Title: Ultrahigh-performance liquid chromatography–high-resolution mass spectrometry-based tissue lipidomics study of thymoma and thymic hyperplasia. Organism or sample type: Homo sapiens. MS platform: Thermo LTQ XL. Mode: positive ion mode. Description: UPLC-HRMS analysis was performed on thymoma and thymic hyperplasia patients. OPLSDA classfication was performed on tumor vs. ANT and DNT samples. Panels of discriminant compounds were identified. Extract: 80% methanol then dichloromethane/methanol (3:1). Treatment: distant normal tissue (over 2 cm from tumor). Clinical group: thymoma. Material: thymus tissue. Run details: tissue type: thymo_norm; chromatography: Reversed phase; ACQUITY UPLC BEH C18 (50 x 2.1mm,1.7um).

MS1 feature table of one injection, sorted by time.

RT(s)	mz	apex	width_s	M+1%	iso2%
856	814.651	7.5e3	10	-	-
856	739.624	4.8e3	12	-	-
856	603.579	3.8e3	13	-	-
856	128.070	3.7e3	11	-	-
856	429.325	3.3e3	10	-	-
857	883.644	2.0e4	8	51	-
857	952.814	1.3e4	23	74	16
857	835.662	1.1e4	10	60	-
857	532.542	5.4e3	11	-	-
857	951.630	3.7e3	10	-	-
857	203.423	3.6e3	9	-	-
857	936.819	3.1e3	12	-	-
858	972.730	2.0e4	8	57	19
858	517.426	5.6e3	51	-	-
858	816.644	5.6e3	12	-	-
858	732.586	4.8e3	10	-	-
858	595.611	4.3e3	11	-	-
858	793.655	4.2e3	15	-	-
858	757.634	3.4e3	19	-	-
858	1006.822	2.6e3	21	-	-
859	196.787	9.1e3	11	-	-
859	813.734	8.1e3	11	54	-
859	813.764	5.2e3	7	69	-
859	825.661	3.6e3	5	68	-
859	228.195	3.1e3	39	-	-
859	1017.623	3.0e3	9	-	-
859	846.677	2.8e3	19	68	-
860	813.645	1.2e4	10	-	-
860	782.647	1.0e4	8	49	-
860	738.620	8.9e3	13	-	-
860	802.685	6.3e3	12	-	-
860	767.639	4.9e3	14	-	-
860	790.628	4.5e3	5	-	-
860	982.786	4.4e3	36	-	-
860	836.692	4.3e3	15	-	-
860	686.553	3.5e3	43	-	-
860	432.236	3.3e3	13	-	-
860	937.823	2.8e3	6	-	-
860	922.286	2.6e3	16	-	-
860	933.790	2.4e3	22	-	-
861	787.712	8.6e3	6	75	-
861	741.624	7.3e3	16	52	-
861	788.695	6.7e3	7	-	-
861	848.693	6.7e3	19	72	-
861	639.636	5.2e3	6	-	-
861	787.619	4.6e3	8	-	-
861	787.597	4.6e3	8	-	-
861	628.598	4.3e3	10	-	-
861	787.741	3.9e3	8	-	-
861	918.735	2.8e3	46	-	-
861	520.506	2.7e3	7	-	-
861	862.708	2.5e3	6	-	-
861	782.685	2.5e3	22	-	-
862	594.580	1.9e4	8	38	-
862	478.496	1.6e4	6	34	-
862	691.668	1.5e4	8	44	-
862	809.647	8.6e3	9	46	-
862	583.611	7.3e3	6	-	-
862	198.681	4.8e3	6	-	-
862	874.708	4.8e3	20	46	-
862	495.522	3.5e3	8	-	-
862	1006.786	2.8e3	15	-	-
862	682.360	2.6e3	13	-	-
863	646.611	4.7e4	7	35	-
863	946.715	3.0e4	7	54	16
863	857.628	1.3e4	10	61	20
863	808.662	6.0e3	22	-	-
863	820.662	4.2e3	25	-	-
863	817.647	3.7e3	8	-	-
863	876.726	3.6e3	25	-	-
863	196.919	3.4e3	6	-	-
863	991.609	3.1e3	6	-	-
864	839.696	1.2e4	9	49	-
864	690.600	1.0e4	13	-	-
864	764.636	9.1e3	42	-	-
864	632.613	5.5e3	10	-	-
864	995.826	5.0e3	27	-	-
864	788.630	5.0e3	7	-	-
864	614.596	4.0e3	28	-	-
864	663.450	3.6e3	28	-	-
864	719.634	3.0e3	9	-	-
865	925.785	5.1e3	6	-	-
865	580.600	4.3e3	8	-	-
865	429.310	3.8e3	8	-	-
865	979.831	3.3e3	16	-	-
865	813.612	3.2e3	11	-	-
865	618.205	3.0e3	15	-	-
865	161.070	2.9e3	14	-	-
865	636.554	2.6e3	7	-	-
866	620.595	2.7e4	7	34	-
866	494.563	7.3e3	38	-	-
866	665.652	6.5e3	7	62	-
866	1196.195	5.1e3	10	79	-
866	198.678	4.9e3	6	-	-
866	658.646	4.2e3	7	-	-
866	604.599	3.8e3	20	-	-
866	797.678	3.1e3	24	-	-
866	989.954	2.9e3	6	-	-
866	186.148	2.8e3	11	-	-
866	566.548	2.6e3	10	-	-
866	167.154	2.4e3	8	-	-
867	1170.176	1.0e4	7	-	-
867	973.785	4.3e3	48	-	-
867	1008.804	4.1e3	31	-	-
867	1008.014	3.7e3	4	67	-
867	937.749	3.3e3	49	-	-
867	694.621	3.1e3	4	-	-
867	704.579	2.6e3	50	-	-
867	1010.819	2.5e3	4	-	-
868	924.741	4.1e4	6	61	22
868	896.709	2.2e4	6	58	23
868	1171.182	1.2e4	6	-	-
868	754.653	6.6e3	21	54	-
868	505.494	3.4e3	15	-	-
869	266.284	1.6e4	10	-	-
869	632.606	5.7e3	25	-	-
869	312.016	5.5e3	69	-	-
869	780.631	4.2e3	47	-	-
869	564.569	3.2e3	7	-	-
869	425.360	3.0e3	50	-	-
869	166.086	3.0e3	29	-	-
870	530.527	5.5e4	14	28	-
870	635.642	3.7e4	13	35	-
870	698.252	3.5e4	10	50	35
870	196.788	8.8e3	12	-	-
870	547.553	8.5e3	13	33	-
870	495.566	3.1e3	18	-	-
870	790.556	2.9e3	10	-	-
870	906.255	2.6e3	22	-	-
870	658.522	2.5e3	11	-	-
871	780.668	2.2e4	12	41	-
871	544.455	1.8e4	51	34	-
871	752.636	9.8e3	9	57	-
871	626.569	6.5e3	9	46	-
871	972.782	6.2e3	37	-	-
871	658.621	5.7e3	32	53	-
871	654.600	5.0e3	8	-	-
871	504.489	4.9e3	11	-	-
871	944.752	4.2e3	20	-	-
871	963.764	3.9e3	58	-	-
871	960.745	3.7e3	16	-	-
871	1015.797	3.4e3	9	-	-
871	685.201	3.3e3	93	-	-
871	834.678	3.1e3	41	-	-
871	314.268	2.9e3	28	-	-
871	431.382	2.9e3	41	-	-
871	370.294	2.6e3	14	-	-
872	798.677	1.1e4	8	55	-
872	988.776	8.4e3	36	-	-
872	470.418	6.5e3	16	-	-
872	174.127	2.5e3	14	-	-
873	810.678	2.4e4	9	53	-
873	956.788	1.8e4	10	66	-
873	522.522	7.0e3	37	-	-
873	654.563	5.2e3	27	-	-
873	652.584	4.5e3	13	-	-
873	139.049	3.0e3	22	-	-
873	1020.765	2.9e3	29	-	-
873	680.614	2.5e3	8	-	-
873	983.788	2.4e3	11	-	-
874	708.611	2.9e4	6	46	10
874	680.579	1.4e4	7	51	-
874	806.683	1.4e4	11	53	-
874	994.823	6.9e3	31	-	-
874	682.595	6.4e3	16	58	-
874	991.829	3.4e3	14	-	-
874	128.070	3.3e3	13	-	-
874	157.133	3.3e3	10	-	-
874	228.195	2.9e3	9	-	-
874	124.038	2.9e3	11	-	-
874	642.563	2.8e3	5	-	-
874	111.054	2.7e3	48	-	-
874	858.714	2.5e3	7	-	-
874	838.710	2.5e3	6	-	-
875	572.486	1.2e4	54	-	-
875	734.626	1.1e4	6	46	-
875	778.652	8.7e3	12	49	-
875	718.595	8.2e3	33	-	-
875	523.598	7.0e3	40	-	-
875	964.810	3.8e3	22	81	-
875	706.594	3.6e3	7	-	-
875	674.641	2.4e3	7	-	-
876	924.782	1.0e4	16	51	-
876	978.829	8.1e3	17	74	-
876	116.081	2.9e3	22	-	-
877	784.663	3.8e4	7	42	9
877	592.600	1.3e4	6	36	-
877	637.658	6.7e3	8	-	-
877	990.825	5.7e3	20	-	-
877	832.700	5.4e3	13	55	-
877	716.615	4.4e3	7	-	-
877	804.667	3.9e3	14	-	-
877	429.303	3.3e3	5	-	-
877	883.738	3.1e3	17	-	-
877	936.781	2.8e3	8	-	-
877	1022.781	2.6e3	29	-	-
877	1002.827	2.6e3	6	-	-
877	236.112	2.5e3	14	-	-
878	690.600	2.3e4	7	35	-
878	522.594	2.0e4	30	-	-
878	718.631	1.2e4	6	64	-
878	661.641	8.8e3	36	-	-
878	989.780	5.5e3	15	-	-
878	719.598	4.5e3	29	-	-
878	573.489	4.3e3	58	-	-
878	191.085	3.8e3	135	-	-
878	1048.798	3.7e3	47	-	-
878	180.101	2.8e3	12	-	-
878	644.635	2.6e3	17	-	-
878	633.609	2.5e3	34	-	-
879	768.668	1.9e4	12	-	-
879	966.792	1.2e4	25	63	-
879	740.636	1.1e4	13	53	-
879	638.651	5.8e3	9	51	-
879	673.536	5.1e3	60	-	-
879	894.735	4.7e3	21	-	-
879	962.795	4.5e3	12	84	-
879	841.712	4.0e3	7	-	-
879	593.593	3.5e3	7	-	-
879	927.744	3.3e3	23	-	-
879	854.704	3.2e3	23	-	-
879	965.928	3.2e3	5	-	-
879	196.153	3.1e3	20	-	-
879	777.780	2.7e3	8	-	-
881	766.653	3.8e4	10	36	-
881	974.745	1.0e4	8	61	-
881	954.771	9.1e3	14	66	-
881	938.761	8.8e3	18	53	-
881	882.735	4.3e3	39	-	-
881	868.719	3.9e3	19	-	-
881	771.606	3.2e3	6	-	-
881	840.688	3.1e3	4	-	-
881	926.791	2.7e3	12	-	-
882	797.687	3.5e4	10	37	12
882	826.709	4.4e3	23	-	-
882	888.297	4.2e3	4	85	-
882	913.745	2.9e3	10	-	-
882	268.299	2.6e3	9	-	-
883	789.682	3.9e4	7	35	10
883	827.696	1.1e4	21	59	-
883	883.247	9.2e3	6	70	57
883	833.266	8.7e3	5	76	-
883	551.629	7.4e3	28	-	-
883	834.285	5.1e3	4	-	-
883	824.693	4.8e3	25	-	-
883	208.062	3.4e3	4	-	-
883	854.742	3.4e3	12	70	-
883	724.605	3.0e3	87	-	-
883	185.164	2.9e3	30	-	-
883	1006.788	2.7e3	25	-	-
883	130.122	2.7e3	15	-	-
884	820.699	4.0e4	12	48	-
884	950.798	2.5e4	33	62	-
884	196.787	9.1e3	16	-	-
884	273.493	6.4e3	34	-	-
884	532.542	6.0e3	9	-	-
884	852.725	4.9e3	17	-	-
884	670.596	3.4e3	26	-	-
884	896.751	3.4e3	20	-	-
884	873.262	2.8e3	5	-	-
884	112.075	2.6e3	23	-	-
884	864.725	2.6e3	10	-	-
884	1051.817	2.5e3	8	-	-
885	792.668	2.1e4	15	60	-
885	922.766	1.4e4	38	64	-
885	198.675	5.4e3	10	-	-
885	936.745	4.6e3	27	-	-
885	916.756	3.6e3	15	65	-
885	634.621	3.6e3	16	-	-
885	120.065	3.3e3	20	-	-
885	764.571	3.1e3	5	-	-
885	895.739	3.0e3	19	-	-
885	549.540	2.8e3	30	-	-
885	846.618	2.7e3	11	-	-
885	161.070	2.5e3	8	-	-
885	862.708	2.5e3	21	-	-
885	523.525	2.5e3	7	-	-
885	362.150	2.4e3	7	-	-
886	964.776	1.5e4	22	-	-
886	960.728	6.7e3	6	54	-
886	646.647	3.5e3	6	-	-
886	613.558	2.7e3	6	-	-
887	660.637	2.5e4	42	-	-
887	178.036	5.3e3	45	-	-
887	608.594	4.9e3	8	-	-
888	962.760	7.2e3	45	-	-
888	610.537	3.6e3	51	-	-
888	878.697	3.2e3	5	-	-
888	338.340	3.2e3	25	-	-
888	910.746	3.0e3	8	-	-
888	890.740	3.0e3	12	-	-
889	598.574	2.2e4	45	-	-
889	634.611	1.3e4	6	32	-
889	965.780	1.0e4	20	-	-
889	548.537	7.7e3	42	-	-
889	846.713	5.7e3	12	71	-
889	650.642	5.7e3	10	-	-
889	662.642	4.7e3	36	-	-
889	822.700	4.5e3	18	-	-
889	128.070	3.8e3	14	-	-
889	737.544	3.7e3	34	-	-
889	696.610	3.0e3	19	-	-
889	402.392	2.8e3	16	-	-
889	997.844	2.8e3	21	-	-
890	991.795	9.2e3	24	-	-
890	878.741	7.3e3	20	58	-
890	667.505	7.0e3	8	35	-
890	921.754	6.7e3	18	-	-
890	194.060	5.0e3	91	-	-
890	569.567	4.3e3	33	-	-
890	1014.792	3.5e3	37	-	-
890	679.667	3.3e3	5	-	-
890	1000.813	3.1e3	33	-	-
890	490.423	3.1e3	29	-	-
890	1008.801	2.9e3	12	-	-
890	146.081	2.4e3	6	-	-
891	948.782	2.1e4	19	56	-
891	722.626	1.4e4	6	48	-
891	694.595	1.0e4	6	-	-
891	663.451	4.8e3	21	-	-
891	732.610	4.1e3	26	-	-
891	605.545	3.7e3	5	-	-
891	104.114	3.2e3	22	-	-
891	848.694	2.9e3	21	-	-
891	801.485	2.6e3	8	-	-
892	694.632	5.4e4	7	33	7
892	636.626	3.7e4	9	39	-
892	656.579	2.0e4	42	43	-
892	550.625	1.3e4	38	-	-
892	619.524	1.0e4	10	39	-
892	661.513	5.3e3	4	-	-
892	151.061	4.3e3	27	-	-
892	726.621	4.2e3	46	-	-
892	671.555	3.7e3	6	-	-
892	518.527	3.7e3	8	-	-
892	786.678	3.7e3	5	-	-
892	748.641	3.3e3	6	-	-
892	674.540	3.3e3	38	-	-
892	326.268	2.8e3	16	-	-
893	680.477	3.4e4	28	49	10
893	645.540	1.5e4	7	39	-
893	238.094	1.2e4	116	-	-
893	990.792	1.2e4	26	-	-
893	685.613	1.0e4	18	-	-
893	920.750	9.8e3	18	-	-
893	946.766	9.1e3	21	59	-
893	876.725	8.0e3	10	-	-
893	600.517	6.7e3	24	38	-
893	693.521	5.9e3	8	-	-
893	838.709	5.3e3	14	-	-
893	850.708	4.9e3	24	66	-
893	566.548	4.7e3	21	-	-
893	996.839	4.5e3	23	-	-
893	738.620	4.0e3	23	-	-
893	1008.840	3.7e3	21	-	-
893	965.919	3.0e3	10	-	-
893	432.235	2.8e3	7	-	-
893	618.190	2.8e3	10	-	-
894	974.797	1.5e4	14	63	-
894	599.577	7.5e3	44	-	-
894	736.539	6.5e3	35	-	-
894	996.305	3.7e3	10	80	-
894	116.081	3.1e3	8	-	-
894	644.634	2.8e3	35	-	-
894	698.589	2.6e3	35	-	-
895	1136.798	1.1e4	7	65	-
895	705.719	6.9e3	7	34	-
895	518.454	5.0e3	39	-	-
895	429.300	3.3e3	10	-	-
896	196.790	8.8e3	6	-	-
896	710.514	6.4e3	29	-	-
896	1153.826	4.0e3	4	-	-
896	937.748	3.9e3	15	-	-
896	624.590	3.2e3	9	-	-
896	720.645	3.2e3	6	-	-
896	909.711	2.9e3	8	-	-
897	930.772	4.8e4	13	55	-
897	798.677	1.2e4	7	46	-
897	580.600	9.8e3	7	42	-
897	692.616	7.1e3	8	-	-
897	834.713	5.2e3	30	-	-
897	980.812	3.3e3	17	-	-
897	517.427	3.0e3	40	-	-
897	933.711	2.8e3	9	-	-
898	932.788	5.7e4	11	61	-
898	928.756	3.0e4	12	61	-
898	902.740	1.4e4	17	52	-
898	813.680	1.1e4	13	-	-
898	1016.808	5.3e3	34	79	-
898	860.730	4.7e3	38	-	-
898	687.553	4.0e3	32	-	-
898	938.798	3.9e3	8	-	-
898	487.037	3.9e3	81	-	-
898	1001.814	3.4e3	14	-	-
898	331.339	2.6e3	33	-	-
898	724.606	2.4e3	8	-	-
898	707.736	2.4e3	5	-	-
899	956.788	6.4e4	10	65	-
899	904.756	3.0e4	14	46	-
899	744.668	8.6e3	8	40	-
